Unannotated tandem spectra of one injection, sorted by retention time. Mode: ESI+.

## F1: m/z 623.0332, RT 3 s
high [50-100%]: 540.0052; 623.0317 | mid [15-50%]: 393.9709; 413.9756; 415.9724; 455.9862; 475.9930; 477.9893; 558.0155 | low [0-15%]: 541.0088

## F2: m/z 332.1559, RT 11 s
high [50-100%]: 149.0609 | mid [15-50%]: 105.0355 | low [0-15%]: 149.0917; 150.0644; 151.0620; 182.9063; 186.8809; 239.9362; 296.8965; 318.0340

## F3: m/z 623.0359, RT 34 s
high [50-100%]: 540.0054; 623.0309 | mid [15-50%]: 393.9681; 455.9835; 475.9952; 477.9889; 558.0156 | low [0-15%]: 413.9758; 415.9693; 541.0070

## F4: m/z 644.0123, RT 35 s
high [50-100%]: 644.0085 | low [0-15%]: 179.0165; 268.9915; 279.9341; 291.9398; 337.1168; 376.8737; 417.0960; 602.0118; 622.0258

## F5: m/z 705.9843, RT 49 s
high [50-100%]: 602.0197; 705.9770 | mid [15-50%]: 582.0047; 603.0300; 644.0161 | low [0-15%]: 540.0052; 583.0093; 668.0090; 688.0071; 689.9994

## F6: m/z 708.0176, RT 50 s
high [50-100%]: 602.0228 | mid [15-50%]: 582.0067; 705.9836; 708.0126 | low [0-15%]: 520.0007; 540.0045; 622.0208; 668.0041; 685.9661; 689.9978

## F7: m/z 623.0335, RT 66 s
high [50-100%]: 540.0060; 623.0323 | mid [15-50%]: 393.9691; 455.9887; 475.9937; 477.9898; 558.0151 | low [0-15%]: 331.9532; 413.9768; 415.9734

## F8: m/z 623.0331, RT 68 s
high [50-100%]: 540.0054; 623.0328 | mid [15-50%]: 393.9695; 415.9731; 455.9888; 475.9931; 477.9893; 558.0172 | low [0-15%]: 413.9774; 541.0070

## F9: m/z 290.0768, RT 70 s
high [50-100%]: 191.0389; 200.0445 | mid [15-50%]: 127.0370; 155.0280; 158.9942; 182.0345; 182.9995; 201.0061; 201.0490; 219.0205

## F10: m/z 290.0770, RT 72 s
high [50-100%]: 191.0378; 200.0422 | mid [15-50%]: 127.0385; 146.0217; 155.0281; 161.0283; 170.0339; 182.0301; 201.0028; 219.0180

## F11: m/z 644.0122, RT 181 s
high [50-100%]: 644.0084 | low [0-15%]: 284.9429; 377.8283; 395.9593; 408.8829; 433.8332; 439.7726; 490.9249; 516.8809; 519.8455

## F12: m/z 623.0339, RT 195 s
high [50-100%]: 540.0050; 623.0320 | mid [15-50%]: 393.9709; 455.9877; 475.9930; 477.9882; 558.0178 | low [0-15%]: 413.9767; 415.9739; 541.0087

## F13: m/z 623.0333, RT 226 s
high [50-100%]: 540.0066; 623.0331 | mid [15-50%]: 393.9705; 413.9759; 455.9877; 475.9945; 477.9889; 558.0174 | low [0-15%]: 415.9744; 541.0092

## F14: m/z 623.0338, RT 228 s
high [50-100%]: 540.0084; 623.0339 | mid [15-50%]: 393.9711; 413.9769; 455.9887; 475.9936; 477.9897; 558.0187 | low [0-15%]: 331.9529; 415.9730

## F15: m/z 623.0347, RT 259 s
high [50-100%]: 540.0068; 623.0306 | mid [15-50%]: 393.9698; 455.9864; 475.9915; 477.9892; 558.0156 | low [0-15%]: 331.9527; 413.9776; 415.9736

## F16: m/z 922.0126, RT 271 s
high [50-100%]: 922.0064 | low [0-15%]: 265.9411; 303.2272; 318.0422; 542.6726; 644.0294; 751.5418; 765.5310; 790.0695; 791.9761

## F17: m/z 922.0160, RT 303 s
high [50-100%]: 922.0131 | low [0-15%]: 276.8919; 315.8855; 584.8511; 683.1555; 691.5654; 738.4460; 785.6265; 839.9736

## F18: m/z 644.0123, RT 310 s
high [50-100%]: 644.0113 | low [0-15%]: 355.8602; 477.9795; 515.7543; 584.1656; 598.8828; 602.0106; 608.8348; 622.0062

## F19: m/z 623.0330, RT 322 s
high [50-100%]: 540.0062; 623.0321 | mid [15-50%]: 393.9700; 455.9864; 475.9924; 477.9896; 558.0165 | low [0-15%]: 331.9533; 413.9765; 415.9715

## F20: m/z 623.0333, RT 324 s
high [50-100%]: 540.0043; 623.0317 | mid [15-50%]: 393.9683; 455.9839; 475.9929; 477.9881; 558.0140 | low [0-15%]: 413.9757; 415.9711; 541.0085

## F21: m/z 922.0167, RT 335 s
high [50-100%]: 922.0056 | low [0-15%]: 158.9651; 199.9216

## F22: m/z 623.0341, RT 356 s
high [50-100%]: 540.0067; 623.0333 | mid [15-50%]: 393.9707; 413.9770; 455.9888; 475.9939; 477.9897; 558.0176 | low [0-15%]: 415.9731; 541.0106

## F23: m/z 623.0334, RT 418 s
high [50-100%]: 540.0050; 623.0327 | mid [15-50%]: 393.9697; 455.9890; 475.9927; 477.9894; 558.0184 | low [0-15%]: 413.9755; 415.9727; 541.0075

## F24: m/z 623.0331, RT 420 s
high [50-100%]: 540.0066; 623.0317 | mid [15-50%]: 393.9709; 455.9870; 475.9960; 477.9893; 558.0170 | low [0-15%]: 331.9541; 413.9776; 415.9745

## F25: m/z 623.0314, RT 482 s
high [50-100%]: 540.0073; 623.0344 | mid [15-50%]: 393.9717; 413.9768; 455.9880; 475.9969; 477.9913; 558.0184 | low [0-15%]: 415.9717; 541.0114

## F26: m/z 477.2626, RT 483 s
high [50-100%]: 432.2088; 477.2680 | mid [15-50%]: 115.0369; 294.1744 | low [0-15%]: 251.0847; 294.2135; 312.1840; 339.2266; 418.1865; 433.2076

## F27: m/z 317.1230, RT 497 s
high [50-100%]: 149.0604 | mid [15-50%]: 105.0354; 194.0573 | low [0-15%]: 105.0549; 150.0669; 164.0448; 167.0718; 183.0610; 197.0906; 263.0901

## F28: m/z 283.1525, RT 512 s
high [50-100%]: 283.1490 | mid [15-50%]: 265.1455; 281.1346 | low [0-15%]: 107.0846; 131.0505; 163.1162; 172.0376; 173.0345; 260.9564; 266.9006

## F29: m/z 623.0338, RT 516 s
high [50-100%]: 540.0063; 623.0334 | mid [15-50%]: 393.9706; 455.9875; 475.9939; 477.9894; 558.0172 | low [0-15%]: 331.9556; 415.9738; 541.0071

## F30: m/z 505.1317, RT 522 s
high [50-100%]: 505.1327 | low [0-15%]: 109.0976; 133.0632; 162.0270; 181.0501; 182.0447; 209.0258; 271.1577; 338.1684; 365.0815

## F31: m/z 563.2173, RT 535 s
high [50-100%]: 285.1321 | mid [15-50%]: 301.0720 | low [0-15%]: 267.1597; 279.0898; 280.0949; 281.1345; 283.1142; 283.1495; 286.1324; 302.0813

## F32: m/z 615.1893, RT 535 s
high [50-100%]: 337.1041 | mid [15-50%]: 301.0715; 338.1080 | low [0-15%]: 184.0710; 336.1458; 337.1611; 339.1459; 339.1754; 341.1548; 613.3538

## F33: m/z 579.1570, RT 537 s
high [50-100%]: 267.1578; 301.0755 | mid [15-50%]: 337.1070 | low [0-15%]: 181.0489; 226.0201; 265.1441; 268.1747; 293.0938; 299.1453; 319.0807

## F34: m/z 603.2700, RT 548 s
high [50-100%]: 263.0800; 415.1635 | mid [15-50%]: 245.0699; 416.1684 | low [0-15%]: 227.0585; 246.0753; 264.0833; 281.0908; 417.1659; 433.1738

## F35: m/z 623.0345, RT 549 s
high [50-100%]: 540.0050; 623.0297 | mid [15-50%]: 393.9712; 455.9867; 475.9920; 477.9883; 558.0153 | low [0-15%]: 331.9532; 413.9775; 541.0074

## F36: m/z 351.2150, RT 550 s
high [50-100%]: 351.2115 | low [0-15%]: 153.0880; 155.0455; 215.1264; 290.0840; 333.1595; 333.2040; 334.2072; 349.1943; 349.2476

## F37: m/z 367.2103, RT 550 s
high [50-100%]: 367.2096 | mid [15-50%]: 251.1263; 349.1944; 365.1946 | low [0-15%]: 125.0609; 195.0997; 241.0880; 252.1319; 309.1591; 365.1469

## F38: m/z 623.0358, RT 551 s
high [50-100%]: 540.0053; 623.0303 | mid [15-50%]: 393.9720; 455.9865; 475.9934; 477.9883; 558.0148 | low [0-15%]: 331.9536; 413.9780; 415.9734

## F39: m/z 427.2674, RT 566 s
high [50-100%]: 427.2672 | low [0-15%]: 123.1178; 125.0599; 149.0933; 199.0560; 219.1104; 390.3152; 390.8183; 425.2127; 425.2506

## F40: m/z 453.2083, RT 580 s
high [50-100%]: 451.2712; 453.2091 | mid [15-50%]: 335.1877; 450.2166 | low [0-15%]: 107.0874; 165.0990; 209.0830; 282.2573; 353.2086; 434.3461

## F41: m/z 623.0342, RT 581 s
high [50-100%]: 540.0071; 623.0316 | mid [15-50%]: 393.9697; 455.9876; 475.9937; 477.9896; 558.0176 | low [0-15%]: 413.9766; 415.9741; 541.0104

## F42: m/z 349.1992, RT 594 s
high [50-100%]: 349.1964 | low [0-15%]: 107.0846; 110.0155; 113.0964; 161.1094; 166.0115; 233.0881; 256.0941; 316.1894; 347.1786

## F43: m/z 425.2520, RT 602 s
high [50-100%]: 425.2546 | mid [15-50%]: 392.3354; 423.2420 | low [0-15%]: 157.1108; 161.0943; 165.0947; 167.0698; 283.1635; 361.2780; 423.1341

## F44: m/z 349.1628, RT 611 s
high [50-100%]: 349.1625 | low [0-15%]: 121.0264; 125.0923; 137.1040; 149.0612; 165.0571; 213.0324; 221.1080; 227.1260; 306.1379

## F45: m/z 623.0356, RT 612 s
high [50-100%]: 540.0048; 623.0302 | mid [15-50%]: 393.9706; 413.9772; 455.9878; 475.9954; 477.9887; 558.0170 | low [0-15%]: 331.9557; 415.9670

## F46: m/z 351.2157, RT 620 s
high [50-100%]: 351.2153 | mid [15-50%]: 107.0877; 121.0641; 151.0801; 182.1306; 193.1273; 207.1396; 278.2831; 306.1360; 349.1733

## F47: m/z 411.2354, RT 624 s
high [50-100%]: 351.2131; 411.2335 | mid [15-50%]: 209.1127; 233.0783; 291.1933; 409.2548 | low [0-15%]: 127.1073; 159.0822; 179.1050; 198.1055

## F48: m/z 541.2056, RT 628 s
high [50-100%]: 541.2023 | mid [15-50%]: 173.0802; 321.0952; 419.1637; 425.1178; 426.1188; 481.2730; 539.2792; 539.3198 | low [0-15%]: 111.0470

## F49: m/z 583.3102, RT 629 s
high [50-100%]: 523.2831; 583.3074 | mid [15-50%]: 161.1312; 175.1477; 343.2219; 403.2447; 463.2654; 464.2689; 524.2853; 581.3303

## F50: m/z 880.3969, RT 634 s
high [50-100%]: 880.3928 | mid [15-50%]: 820.3739 | low [0-15%]: 169.1003; 318.2172; 319.2254; 378.2453; 437.1883; 469.2118; 469.2416; 821.3711

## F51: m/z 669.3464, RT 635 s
high [50-100%]: 669.3447 | mid [15-50%]: 549.3027; 609.3257; 610.3287 | low [0-15%]: 411.2307; 429.2719; 437.1959; 489.2765; 667.3190; 667.3556

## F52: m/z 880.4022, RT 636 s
high [50-100%]: 880.3937 | mid [15-50%]: 820.3698 | low [0-15%]: 131.0858; 318.2190; 337.2163; 378.2405; 419.1993; 437.1930; 760.3474; 821.3705

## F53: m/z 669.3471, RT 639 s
high [50-100%]: 609.3185; 669.3427 | mid [15-50%]: 489.2742; 549.3010; 607.3086; 610.3286; 667.3361 | low [0-15%]: 353.2251; 429.2556; 667.3943

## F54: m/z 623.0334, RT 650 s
high [50-100%]: 540.0051; 623.0303 | mid [15-50%]: 337.1039; 393.9712; 475.9929; 477.9884; 558.0175 | low [0-15%]: 413.9780; 415.9737; 455.9852

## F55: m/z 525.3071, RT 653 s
high [50-100%]: 465.2816; 525.3027 | mid [15-50%]: 203.1786; 337.1043; 345.2375; 405.2588; 406.2674; 463.2665; 466.2847; 523.2869

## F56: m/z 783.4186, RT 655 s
high [50-100%]: 783.4117 | mid [15-50%]: 381.1267; 723.3903; 781.3957 | low [0-15%]: 337.1068; 543.3261; 603.3486; 663.3626; 721.3690; 724.4000

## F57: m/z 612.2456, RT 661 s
high [50-100%]: 149.0591 | mid [15-50%]: 299.2176 | low [0-15%]: 105.0334; 150.0638; 193.0850; 300.2191; 431.2801; 489.2854; 491.2961; 551.3201

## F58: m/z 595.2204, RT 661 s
high [50-100%]: 149.0590; 337.1054; 377.1210 | mid [15-50%]: 150.0649; 163.0748; 378.1169; 397.3879; 475.1932 | low [0-15%]: 398.3863; 477.2809

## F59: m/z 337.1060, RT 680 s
high [50-100%]: 337.1017 | low [0-15%]: 117.0670; 119.0826; 121.0587; 191.1477; 215.1318; 307.2188; 317.2108; 335.1817; 335.3431

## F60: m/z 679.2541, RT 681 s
high [50-100%]: 365.1353 | mid [15-50%]: 337.1039; 366.1382 | low [0-15%]: 338.1081; 367.1396

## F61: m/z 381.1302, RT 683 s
high [50-100%]: 381.1298 | mid [15-50%]: 379.1468 | low [0-15%]: 96.0931; 105.0340; 123.1020; 145.1067; 149.0684; 291.1708; 321.2347; 336.2252

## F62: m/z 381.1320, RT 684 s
high [50-100%]: 381.1299 | mid [15-50%]: 379.1533 | low [0-15%]: 234.1151; 259.0929; 280.1763; 319.2238; 321.1994; 321.2404; 336.2308; 379.2453

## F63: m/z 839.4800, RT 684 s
high [50-100%]: 839.4748 | mid [15-50%]: 779.4506; 837.4596 | low [0-15%]: 365.1360; 659.4161; 660.4140; 717.4226; 719.4365; 777.4371; 780.4583

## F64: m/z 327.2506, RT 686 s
high [50-100%]: 327.2487 | low [0-15%]: 95.0839; 97.0663; 123.1203; 178.1245; 193.2027; 210.9956; 215.1082; 250.1212; 325.2116

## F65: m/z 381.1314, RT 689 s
high [50-100%]: 381.1325 | low [0-15%]: 121.0665; 133.0986; 139.1102; 180.1070; 234.1087; 291.1718; 319.2207; 336.2240; 379.2068

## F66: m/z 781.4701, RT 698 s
high [50-100%]: 781.4692 | mid [15-50%]: 721.4479; 779.4504 | low [0-15%]: 601.3976; 659.4103; 661.4266; 662.4283; 719.4302; 722.4506; 778.4434

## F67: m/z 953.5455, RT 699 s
high [50-100%]: 953.5454 | mid [15-50%]: 893.5292; 951.5294 | low [0-15%]: 831.4858; 833.4915; 834.5003; 891.4943; 894.5249; 895.5258; 950.5172

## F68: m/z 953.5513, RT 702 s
high [50-100%]: 953.5469 | mid [15-50%]: 951.5303 | low [0-15%]: 177.1117; 772.4626; 831.4961; 833.5110; 891.5124; 893.5153; 894.5239; 895.5349

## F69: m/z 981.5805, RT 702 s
high [50-100%]: 981.5739 | mid [15-50%]: 979.5574 | low [0-15%]: 859.5266; 862.5375; 919.5448; 920.5494; 921.5518; 922.5594; 977.5626; 978.5432

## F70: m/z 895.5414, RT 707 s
high [50-100%]: 895.5389 | mid [15-50%]: 893.5236 | low [0-15%]: 773.4766; 775.4910; 776.4933; 833.5103; 834.5036; 835.5144; 836.5338; 892.5106

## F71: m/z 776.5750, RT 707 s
high [50-100%]: 399.3601; 459.3780; 719.4356 | mid [15-50%]: 133.1036; 161.1336; 177.1152; 381.3543; 659.4223; 721.4404; 774.4357

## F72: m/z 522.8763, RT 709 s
high [50-100%]: 521.3445 | mid [15-50%]: 233.0800; 313.1995; 331.2067; 389.2514; 401.3015; 447.2903; 461.3204; 463.3040; 463.3393

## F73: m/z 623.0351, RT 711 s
high [50-100%]: 540.0042; 621.3594; 623.0356 | mid [15-50%]: 337.1057; 393.9720; 413.9770; 477.9892; 501.3147; 558.0164; 561.3410

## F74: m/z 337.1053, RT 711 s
high [50-100%]: 337.1046 | low [0-15%]: 97.0657; 149.1360; 178.0866; 227.0299; 281.1537; 291.2265; 294.1655; 335.1256; 335.3491

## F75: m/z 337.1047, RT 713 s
high [50-100%]: 337.1034 | low [0-15%]: 106.0361; 137.1307; 149.1317; 181.0898; 293.1809; 320.2682; 335.2102; 335.2597; 335.3383

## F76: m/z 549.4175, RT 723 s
high [50-100%]: 117.0920; 175.1343; 389.2495; 447.2918; 547.3625 | mid [15-50%]: 233.1782; 331.2086; 371.2398; 489.3537; 505.3358

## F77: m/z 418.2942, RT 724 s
high [50-100%]: 418.2924 | mid [15-50%]: 381.2831 | low [0-15%]: 127.0981; 183.0619; 234.1174; 291.1720; 306.1659; 336.2251; 382.2862; 416.2719

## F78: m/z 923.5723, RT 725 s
high [50-100%]: 923.5723 | mid [15-50%]: 921.5607 | low [0-15%]: 743.4992; 803.5364; 861.5339; 863.5529; 864.5558; 919.5916; 920.5507; 920.5970

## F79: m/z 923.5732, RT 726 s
high [50-100%]: 923.5670 | mid [15-50%]: 863.5510; 921.5591 | low [0-15%]: 801.5070; 803.5285; 861.5301; 864.5568; 865.5666; 919.5928; 920.6054

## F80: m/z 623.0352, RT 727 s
high [50-100%]: 477.9885; 540.0068; 623.0316 | mid [15-50%]: 393.9693; 415.9695; 455.9865; 475.9969; 558.0198; 621.3728; 621.4210

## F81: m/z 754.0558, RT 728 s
high [50-100%]: 173.1529; 751.4981; 752.5030 | mid [15-50%]: 115.1115; 231.1974; 691.4706; 750.4852 | low [0-15%]: 117.0918; 175.1330; 233.1745

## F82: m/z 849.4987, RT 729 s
high [50-100%]: 849.4951 | mid [15-50%]: 789.4738 | low [0-15%]: 201.1566; 470.4139; 729.4603; 730.4500; 790.4848; 791.5023; 847.4752; 847.5416

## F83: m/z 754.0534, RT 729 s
high [50-100%]: 173.1530; 751.4891 | mid [15-50%]: 115.1104; 117.0907; 175.1320; 231.1955; 233.1742; 691.4708; 752.4963 | low [0-15%]: 750.4782

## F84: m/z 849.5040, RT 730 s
high [50-100%]: 849.4977 | mid [15-50%]: 789.4774 | low [0-15%]: 495.3293; 729.4493; 730.4545; 790.4897; 791.4791; 792.5002; 847.4807; 847.5340

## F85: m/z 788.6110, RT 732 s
high [50-100%]: 173.1528 | mid [15-50%]: 115.1138; 117.0912; 243.2078; 260.2344; 786.5438; 788.6120 | low [0-15%]: 365.1348; 588.5321; 731.4827

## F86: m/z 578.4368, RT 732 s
high [50-100%]: 117.0918; 175.1329; 233.1738; 389.2520; 447.2992 | mid [15-50%]: 291.2168; 313.1959; 337.1062; 575.3985; 576.4011

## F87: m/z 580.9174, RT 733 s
high [50-100%]: 175.1349; 233.1723; 389.2477; 447.2936 | mid [15-50%]: 115.0757; 117.0922; 371.2418; 505.3338; 563.3812; 579.3804

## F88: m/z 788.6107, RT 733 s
high [50-100%]: 173.1547 | mid [15-50%]: 115.1106; 231.1963; 788.6085 | low [0-15%]: 117.0880; 174.1545; 260.2375; 589.5312; 771.5785; 785.4858

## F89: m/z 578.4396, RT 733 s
high [50-100%]: 117.0922; 175.1339; 233.1751; 389.2480; 447.2918; 563.3799 | mid [15-50%]: 115.0758; 157.1221; 186.1215; 505.3337

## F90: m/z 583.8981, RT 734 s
high [50-100%]: 583.8947 | low [0-15%]: 313.1980; 331.2069; 389.2525; 390.2534; 447.2922; 448.2983; 505.3386; 563.3754; 581.3733

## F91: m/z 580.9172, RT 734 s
high [50-100%]: 117.0911; 175.1316; 233.1755; 389.2492; 447.2940; 505.3336 | mid [15-50%]: 186.1256; 313.1974; 331.2076; 579.3895

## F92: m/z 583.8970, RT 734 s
high [50-100%]: 583.8930 | mid [15-50%]: 447.2903 | low [0-15%]: 117.0911; 175.1323; 313.1958; 331.2117; 389.2503; 505.3311; 506.3344; 563.3749

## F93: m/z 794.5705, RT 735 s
high [50-100%]: 794.5691 | low [0-15%]: 173.1529; 249.1475; 431.3062; 731.4524; 732.4587; 733.4830; 735.4992; 791.5037; 792.4913

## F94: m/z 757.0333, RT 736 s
high [50-100%]: 757.0295 | mid [15-50%]: 173.1528; 214.1583; 231.1955 | low [0-15%]: 115.1124; 117.0902; 174.1538; 185.1333; 753.4900; 754.5488

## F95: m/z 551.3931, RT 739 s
high [50-100%]: 491.3711; 549.3698; 551.3904 | mid [15-50%]: 429.3321; 431.3499; 489.3570; 493.3731 | low [0-15%]: 430.3389; 432.3218; 492.3755

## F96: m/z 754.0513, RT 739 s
high [50-100%]: 173.1540; 751.4953; 752.4999 | mid [15-50%]: 115.1126; 214.1564; 231.1963; 233.1731 | low [0-15%]: 117.0926; 175.1307; 691.4766

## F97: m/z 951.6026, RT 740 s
high [50-100%]: 951.6017 | mid [15-50%]: 891.5786; 949.5861 | low [0-15%]: 829.5553; 831.5460; 889.5588; 890.5800; 892.5931; 947.5534; 948.5960

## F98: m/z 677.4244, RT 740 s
high [50-100%]: 365.1365; 677.4235 | mid [15-50%]: 337.1060; 617.4032 | low [0-15%]: 366.1398; 557.3823; 558.3826; 618.4120; 619.4197; 675.4329

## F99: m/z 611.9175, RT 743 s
high [50-100%]: 133.0823; 177.1110; 609.3807 | mid [15-50%]: 144.0768; 166.0912; 221.1476; 289.1537; 447.3047; 609.3380; 609.4144

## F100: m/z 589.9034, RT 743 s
high [50-100%]: 133.0526; 133.1033; 133.1283; 177.1108; 210.1191; 329.3018; 333.1848; 377.2175; 587.4106 | mid [15-50%]: 188.1103

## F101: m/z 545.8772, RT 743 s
high [50-100%]: 133.0850; 177.1119; 185.0794; 377.2135 | mid [15-50%]: 166.0901; 188.1054; 221.1366; 305.1385; 333.1850; 375.2013

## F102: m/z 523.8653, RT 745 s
high [50-100%]: 133.0847; 177.1124; 521.3428 | mid [15-50%]: 188.1026; 221.1390; 283.1733; 289.1597; 333.1874; 377.2100; 522.3552

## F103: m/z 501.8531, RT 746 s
high [50-100%]: 133.0852; 177.1103 | mid [15-50%]: 134.0852; 166.0892; 221.1363; 333.1908; 461.2754; 481.2586; 499.3109; 499.3420

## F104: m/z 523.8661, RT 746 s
high [50-100%]: 521.3425 | mid [15-50%]: 133.0857; 177.1140; 221.1366; 333.1869; 522.3508 | low [0-15%]: 210.1153; 283.1761; 289.1579; 377.2168

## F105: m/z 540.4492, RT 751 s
high [50-100%]: 282.2812; 283.2798 | mid [15-50%]: 133.0870; 177.1090; 264.1210; 299.3075 | low [0-15%]: 281.2944; 300.3173; 327.2053; 538.8505

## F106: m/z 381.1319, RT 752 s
high [50-100%]: 381.1297 | mid [15-50%]: 291.1684; 336.2289 | low [0-15%]: 122.1037; 151.0622; 180.1032; 190.0189; 234.1150; 321.1915; 337.2256

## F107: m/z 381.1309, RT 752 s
high [50-100%]: 381.1285 | low [0-15%]: 168.0652; 178.1198; 180.1009; 206.1243; 234.1162; 237.1664; 291.1690; 336.2244; 379.1956

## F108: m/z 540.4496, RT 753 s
high [50-100%]: 282.2782; 283.2798 | mid [15-50%]: 281.2968; 538.3405; 538.8416 | low [0-15%]: 222.1127; 258.1261; 284.2813; 299.2976; 461.2687

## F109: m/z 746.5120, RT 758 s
high [50-100%]: 746.5110 | low [0-15%]: 309.2810; 310.2815; 311.2781; 685.4830; 686.4720; 744.4706

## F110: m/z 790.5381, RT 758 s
high [50-100%]: 790.5366 | low [0-15%]: 283.2655; 309.2791; 310.2840; 311.2854; 471.4128; 671.4448; 731.4752; 732.4710; 733.4998

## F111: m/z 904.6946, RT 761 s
high [50-100%]: 173.1525; 904.6948 | mid [15-50%]: 115.1118; 117.0913; 231.1951; 560.3849; 845.5495; 901.6240; 902.1206; 902.6562

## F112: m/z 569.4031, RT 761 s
high [50-100%]: 569.4000 | low [0-15%]: 102.0671; 163.1491; 200.1283; 209.1231; 251.0936; 309.2756; 526.3620; 567.2086; 567.3940

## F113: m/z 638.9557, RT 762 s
high [50-100%]: 117.0910; 175.1329; 233.1756; 389.2497; 447.2920; 505.3364; 637.4245 | mid [15-50%]: 186.1240; 563.3785; 621.4138

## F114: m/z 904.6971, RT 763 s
high [50-100%]: 173.1525; 901.6268 | mid [15-50%]: 115.1125; 175.1494; 231.1942; 560.3884; 847.5442; 902.1330; 902.6468; 904.6888

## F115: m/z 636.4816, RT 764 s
high [50-100%]: 117.0913; 175.1335; 233.1745; 389.2487; 447.2942; 505.3346; 563.3737 | mid [15-50%]: 157.1205; 291.2142; 313.1948

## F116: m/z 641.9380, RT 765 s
high [50-100%]: 641.9359 | mid [15-50%]: 389.2521; 447.2910 | low [0-15%]: 117.0904; 175.1323; 233.1735; 448.2972; 505.3376; 563.3782; 621.4178

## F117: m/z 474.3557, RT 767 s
high [50-100%]: 474.3531 | mid [15-50%]: 362.2254 | low [0-15%]: 181.0873; 237.1098; 309.2814; 335.2896; 363.2299; 471.3349; 471.3690; 472.3616

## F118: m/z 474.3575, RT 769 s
high [50-100%]: 474.3555 | mid [15-50%]: 362.2284; 471.3470 | low [0-15%]: 107.0836; 137.0560; 155.0654; 360.2180; 363.2468; 471.3775; 472.3750

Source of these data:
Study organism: Colostethus panamansis
Acquired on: maXis
Medium: R2A broth
Extract: ethyl acetate
Setting: ventral skin
Title: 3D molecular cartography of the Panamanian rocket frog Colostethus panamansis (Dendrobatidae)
